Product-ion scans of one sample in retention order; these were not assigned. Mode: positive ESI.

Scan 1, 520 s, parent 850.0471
850.0489	3660
847.5889	141
810.0114	352
809.0037	2006
808.0038	10000
695.9726	157
677.0211	215
676.9808	204
675.9919	736
655.9731	394
635.9749	141
583.9777	211
563.9745	320
561.9601	174
544.9716	132
543.9581	275
523.9603	144
471.9595	218
454.9441	141
451.9504	296
441.9694	141
431.9425	234
320.9151	141
319.9362	526
317.9364	195
291.9399	159
261.1732	180
249.9131	139
248.9161	213
245.9348	201
236.9598	461
233.1705	195
225.9372	159
175.9890	245
175.1433	160
115.0703	136

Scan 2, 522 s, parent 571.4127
561.3893	389
543.3889	548
487.3253	678
485.3436	434
445.3093	557
430.2901	340
429.2799	1002
427.3038	491
407.2975	347
371.2412	1108
369.2567	794
349.2570	331
347.2788	682
311.2156	1047
307.2471	1102
301.2193	721
291.2139	1080
290.2456	334
289.2360	1006
272.1942	948
249.2087	398
243.1757	2812
233.1734	2917
232.2003	442
231.1949	3416
214.1546	3340
185.1329	2089
175.1322	2688
174.1564	1292
173.1528	10000
157.1225	425
117.0893	4077
115.1109	7627
115.0744	453
101.0952	557
81.0304	1172

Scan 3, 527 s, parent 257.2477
257.2502	10000
240.2340	3005
239.1659	2349
239.1229	2076
238.2128	3660
167.1461	3825
159.1168	2349
111.0787	1694
100.1151	2349

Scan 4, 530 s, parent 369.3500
369.3540	10000
367.3489	2479
355.0715	1978
353.2848	807
304.3163	752
295.2584	1532
285.0138	1421
276.2672	1086
262.2568	1895
259.2491	1588
245.2286	1449
243.2125	1615
239.0833	1895
229.1946	1365
220.2084	2062
217.2021	696
215.1806	1895
165.1616	3372
159.1140	2117
147.1176	641
124.1192	1615
123.1143	891
121.0946	696
117.0896	2423
95.0820	501

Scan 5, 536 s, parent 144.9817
144.9800	10000
131.9587	1170
123.9648	263
122.9632	255
121.9648	9351
103.9543	942
85.0358	209

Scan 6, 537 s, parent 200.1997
200.1995	10000
171.1157	1538

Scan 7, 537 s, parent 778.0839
778.0783	1282
775.5820	1252
759.5466	1086
736.0570	2217
736.0226	2278
694.9893	1749
693.9866	10000
626.4001	769
563.3561	800
561.9681	2217
486.3072	1161
450.9508	845
449.9639	1509
448.2897	1403
427.9455	784
347.2319	769
327.0818	1086
319.9374	769
303.2043	950
285.0263	950
269.2451	1343
266.9356	1372
255.2305	1025
245.9346	769
197.1100	1161
193.1393	1071
181.1633	1146
175.1326	1403
175.0864	814
147.1161	1056
146.1023	845
141.1273	845
117.0902	1901
116.0818	1041
115.0750	1237
100.0774	875

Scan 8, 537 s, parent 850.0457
850.0435	4031
847.6050	346
846.5854	166
809.0058	1663
807.9977	10000
693.9917	452
676.9827	268
675.9792	1278
656.9877	221
655.9689	429
583.9746	297
563.9720	469
552.0135	155
544.9557	291
543.9668	555
523.9543	170
451.9607	423
445.3118	215
431.9374	427
411.9427	308
391.9372	374
340.9206	172
329.9663	191
319.9335	737
308.9659	295
299.9252	461
297.9307	325
269.9387	155
269.0973	155
248.9162	385
245.9357	274
237.9660	157
228.9037	200
227.9196	164
175.9805	219
125.0940	174

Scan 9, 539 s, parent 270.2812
268.2492	5372
237.1675	10000
227.1761	7163
224.2099	2239
163.1457	8955
146.1016	2835

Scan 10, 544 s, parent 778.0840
778.0841	6270
776.5655	1411
737.0538	1307
736.0293	1798
695.0388	847
694.9933	847
694.1255	1189
693.9901	10000
663.4682	1322
575.0210	876
541.9695	1234
541.3865	906
511.3954	773
489.3422	832
477.2829	1010
462.2989	847
432.9071	832
429.9484	1322
357.9499	787
347.9720	817
342.9223	1085
337.9467	1813
327.9830	832
315.9429	1917
301.2828	773
283.2674	3997
269.2419	1991
266.2772	817
249.1882	966
217.1279	862
203.1323	1724
184.9616	862
175.1343	2764
124.0910	803
117.0912	1353
115.1059	832

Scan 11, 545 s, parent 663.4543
663.4446	10000
661.4626	554
646.6799	653
609.3959	1189
608.3944	2069
607.3906	3684
553.3462	1116
552.3223	2668
551.3272	6606
497.2577	681
496.2662	2341
495.2630	7314
440.2054	1225
439.1949	4583
409.2716	690
407.3246	526
384.1365	1044
383.1407	4556
370.2863	590
363.1789	572
328.0764	1035
327.0735	3267
307.1061	599
291.2177	653
281.2491	572
264.2428	635
260.0786	608
251.0510	1588
248.2310	544
241.2572	563
227.1984	581
174.1477	1044
169.1445	572
116.1089	581
99.0407	599
87.0401	898

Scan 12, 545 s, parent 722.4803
685.4507	409
685.4155	446
665.4602	1407
664.4536	4036
663.4540	10000
609.3763	292
608.3948	1672
607.3908	4524
607.3019	319
553.3218	510
552.3305	2135
551.3279	2856
497.2693	420
496.2740	1126
495.3676	292
495.2663	4094
447.3203	377
446.2812	292
440.2115	1274
439.2038	3589
429.2927	292
425.2951	345
384.1445	462
383.1373	2065
348.2166	292
327.0789	2698
283.1870	297
252.0462	334
251.0476	483
229.1439	313
213.1169	404
189.1309	367
171.1693	351
117.0875	504
101.0995	409
87.0399	388

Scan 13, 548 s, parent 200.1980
182.1952	8181
181.1172	6755
102.0924	10000

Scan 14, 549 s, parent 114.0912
114.0925	10000
96.0773	1479

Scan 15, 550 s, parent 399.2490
399.2538	10000
397.4471	1564
379.3086	1891
354.2430	1746
345.2775	945
325.1877	400
321.8238	800
300.1562	2874
299.1562	4546
296.2824	1091
286.2266	1527
283.1794	1055
204.1777	1600
199.0758	1672
197.1142	582

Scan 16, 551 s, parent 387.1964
385.3484	4880
385.2897	3928
385.0679	3215
368.3491	4285
341.1942	4285
295.1835	7856
284.1559	6309
282.2518	6787
99.0489	5952
95.0857	10000
93.0722	1786

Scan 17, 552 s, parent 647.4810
541.3904	166
523.3807	427
465.3405	452
425.3009	274
407.2967	816
367.2632	254
350.2589	404
349.2528	1203
309.2232	193
292.2145	423
291.2146	2563
289.2291	266
251.1851	265
234.1766	808
233.1724	4961
232.1937	425
231.1931	1930
231.1590	180
203.1605	239
176.1345	913
175.1592	171
175.1306	7422
174.1535	1025
173.1511	10000
173.1180	383
159.1371	475
157.1187	275
135.0991	228
118.0930	687
117.0890	9780
116.1140	551
115.1097	7090
115.0733	1534
101.0938	1205
99.0794	315
97.1007	220

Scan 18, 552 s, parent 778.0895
778.1002	1228
774.5806	789
760.5170	789
736.0345	3757
694.9760	1038
694.3717	1111
693.9948	10000
689.5180	833
677.0172	833
561.9730	1578
541.9770	848
541.9521	936
472.9265	848
449.9608	1608
439.3694	1125
439.2099	1448
420.3559	1111
409.9400	818
349.1967	848
335.9511	950
333.2141	1082
297.9310	1068
293.2077	848
284.2674	1082
283.2621	3860
278.1706	921
270.2584	1111
233.1744	1418
225.9270	789
201.1480	789
194.0648	950
177.1592	804
175.1303	1536
174.1085	906
109.1027	1213
99.0773	775

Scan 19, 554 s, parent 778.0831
778.0768	3884
759.5635	995
738.5088	899
737.0226	1188
736.0436	3035
694.9609	931
693.9894	10000
561.9811	1877
549.4059	851
541.9532	1091
449.9636	818
430.9516	803
427.2858	1332
399.1573	851
390.2480	1155
337.9427	947
336.2169	1220
328.2843	851
307.9854	787
303.2301	1060
297.9267	1749
291.2221	1188
283.2594	3821
269.2473	1011
233.1629	787
226.9366	867
175.1326	2007
173.1162	1124
164.1537	963
147.1154	931
143.0724	1188
141.1642	899
117.0890	1332
115.1103	1381
115.0709	899
99.0790	931

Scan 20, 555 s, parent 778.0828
778.0753	4197
775.6848	1247
775.5178	1247
736.0356	5273
694.9974	3118
693.9804	10000
609.4627	1127
579.9800	2710
561.9802	1606
542.9528	1390
506.3443	1343
413.2990	1295
403.2863	1103
373.9842	1367
360.8059	1583
347.9857	1103
338.9241	1967
321.0185	1318
306.2373	1487
299.1744	1103
297.9352	1583
291.2127	1895
283.2614	4436
267.0027	1127
251.1610	1271
250.2494	1151
248.9217	1655
241.2182	1271
233.1789	1775
229.1469	1223
217.1929	1511
207.0950	1318
175.9863	1199
175.1308	3406
166.0263	1390
157.1101	1103

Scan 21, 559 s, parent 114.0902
114.0913	10000
114.0277	1163

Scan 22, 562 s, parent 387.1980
387.1960	10000
385.3482	1920
385.2563	3567
353.2032	1616
341.1974	1036
340.7910	427
339.3362	2256
328.0937	2529
327.2305	1128
309.2101	1494
309.1777	1372
294.3300	1281
283.2606	793
250.9936	1920
227.1781	1067

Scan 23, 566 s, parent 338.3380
319.0583	10000
293.2855	9718
279.1900	5831
263.2349	3887
240.2343	4444
221.1517	6803
202.9236	6108
198.1777	5136
171.0975	5831
170.1588	5831

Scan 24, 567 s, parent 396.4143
396.4176	10000
377.3095	634
368.2310	1268
316.8217	347
284.2937	1329
213.1618	891
199.1522	695
189.1622	982
177.1590	786
172.1695	1057
161.1285	1299
113.1278	801

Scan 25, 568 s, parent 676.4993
581.4200	275
523.3829	401
465.3434	439
425.3062	257
408.2969	199
407.2995	1013
367.2744	182
350.2646	458
349.2590	1649
309.2260	197
292.2220	441
291.2167	3040
289.2362	246
289.1978	295
251.1899	270
249.2065	307
234.1788	449
233.1736	4714
232.1977	402
231.1953	2878
231.1570	334
176.1351	615
175.1324	8037
174.1564	1177
173.1528	10000
173.1158	316
159.1389	428
157.1220	204
135.1032	362
118.0942	264
117.0902	8467
116.1133	553
115.1112	6479
115.0742	1326
101.0955	1581
99.0778	374

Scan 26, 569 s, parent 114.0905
114.0909	10000
113.0969	1910
113.0715	1104

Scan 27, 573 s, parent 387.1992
387.2031	10000
385.3355	1250
385.3091	883
385.2742	1127
385.2177	1642
382.7222	760
327.2046	1323
322.8157	1960
304.3036	1226
295.1563	711
290.1155	1887
284.2615	980
282.2525	1226
277.2548	1471
255.1679	1177
174.9894	1323
161.1384	2354
147.0641	1152

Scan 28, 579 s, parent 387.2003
387.2008	10000
385.3131	1630
385.2603	1022
368.1996	1086
351.2241	1757
329.0176	927
325.3272	479
261.1942	1790
205.1152	1630
159.1181	1086
123.0748	1214
95.0849	1470

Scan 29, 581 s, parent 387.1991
387.2032	10000
385.2872	2375
385.2527	5752
385.1831	2000
385.1436	1042
367.3318	1166
327.0658	1417
326.9952	1375
291.1528	2000
235.1639	1958
156.1311	2291

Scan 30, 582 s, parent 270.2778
270.2752	10000
252.2242	2218

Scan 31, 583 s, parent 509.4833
478.0415	107
427.3301	109
326.3039	107
310.3043	269
309.2745	195
308.3075	400
300.3133	109
300.2855	133
299.3040	124
284.2844	238
283.2789	173
282.2722	364
281.2890	278
273.2780	102
273.2505	127
272.2665	557
271.2718	111
256.2624	109
255.2540	384
254.2474	2546
246.2406	122
245.2321	506
244.2265	4915
228.2248	109
227.2181	1312
226.2160	10000
207.1382	133
183.1841	178
175.0993	140
163.1357	135
135.1216	135
117.0557	127
99.1181	138
95.0841	142
82.9874	160

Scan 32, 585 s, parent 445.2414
445.2444	10000
443.3353	1663
443.2502	946
442.4164	1023
400.2424	895
399.2329	1074
303.2889	1074
266.8036	461
183.2034	1329
183.1013	1663
172.9911	1125
114.0934	1816
113.1306	1432

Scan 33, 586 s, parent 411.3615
411.3665	10000
380.2666	974
377.2749	640
351.3545	427
269.1495	387
253.1960	653
253.1050	613
192.1811	720
190.1330	413
179.1439	333
133.0994	960
125.1340	853
115.0730	987

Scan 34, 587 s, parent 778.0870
778.0789	5034
737.0151	620
736.0369	1602
694.9813	2208
693.9913	10000
620.4347	693
561.9616	1602
545.3721	693
545.2495	563
503.3756	851
501.3025	592
485.3286	577
469.9691	678
449.9496	1356
429.9527	1097
409.9440	1674
337.9513	721
315.9422	577
311.2238	736
301.2055	1039
287.9903	577
287.9371	765
281.2452	1227
267.2230	1227
261.1626	880
233.1774	1818
231.2146	981
231.1896	938
191.1860	1053
189.0760	563
175.1311	678
174.1470	793
173.1507	1183
159.1155	938
115.1068	664
101.0942	1862

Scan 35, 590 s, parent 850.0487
850.0500	4346
809.9985	269
809.0143	1154
808.0075	10000
696.0116	195
678.0110	229
676.9962	487
676.0031	564
655.9744	229
564.9892	289
563.9719	295
561.9633	244
543.9653	289
523.9548	278
472.9587	221
471.9674	261
452.9483	275
451.9528	229
407.2907	238
389.9587	201
359.9398	286
348.9784	203
328.9673	249
321.9241	195
320.9350	221
319.9426	229
299.9320	390
281.2390	192
247.9312	238
245.9345	189
245.0145	292
236.9643	192
234.9720	312
206.0070	226
205.0062	201
115.0745	195

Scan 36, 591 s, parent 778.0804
778.0873	6685
738.5361	1384
736.0390	4512
694.9742	1671
694.0018	10000
659.4811	1671
429.9651	1289
429.2855	1814
427.3051	1575
411.3336	1575
347.2788	1409
341.1861	1527
337.9489	1671
318.2785	1622
317.9340	2839
310.2280	1337
293.2267	1384
291.2158	1241
275.2259	1312
262.2163	1479
248.9100	1575
234.1819	1312
233.1731	2505
232.1952	1265
231.1932	4702
231.1663	1432
215.1601	2124
214.1597	3674
211.2406	1265
210.9184	1312
174.1535	2769
173.1518	8164
161.1287	1647
140.0728	1837
115.1127	8018
115.0315	1957

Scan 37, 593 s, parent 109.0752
109.0760	10000
98.9446	1102

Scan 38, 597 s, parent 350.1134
311.0887	3259
310.0905	2012
309.0878	10000
270.0573	1708
269.0648	982
268.0619	7075
251.0382	323
245.0564	127
231.0107	376
230.0186	202
229.0127	338
228.0208	165
227.0359	657
213.0060	268
211.9998	132
211.0023	347
210.0053	349
186.9916	270

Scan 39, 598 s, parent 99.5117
97.9544	10000
88.0002	2162
78.9947	1487

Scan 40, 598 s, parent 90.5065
88.0332	2032
88.0048	10000
87.8721	598

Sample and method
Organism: Homo sapiens
MS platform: maXis
Preparation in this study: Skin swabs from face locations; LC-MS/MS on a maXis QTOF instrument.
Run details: material: facial skin swab; time: day 14, 24 hours after use; treatment: Colgate facial cleanser
Dataset: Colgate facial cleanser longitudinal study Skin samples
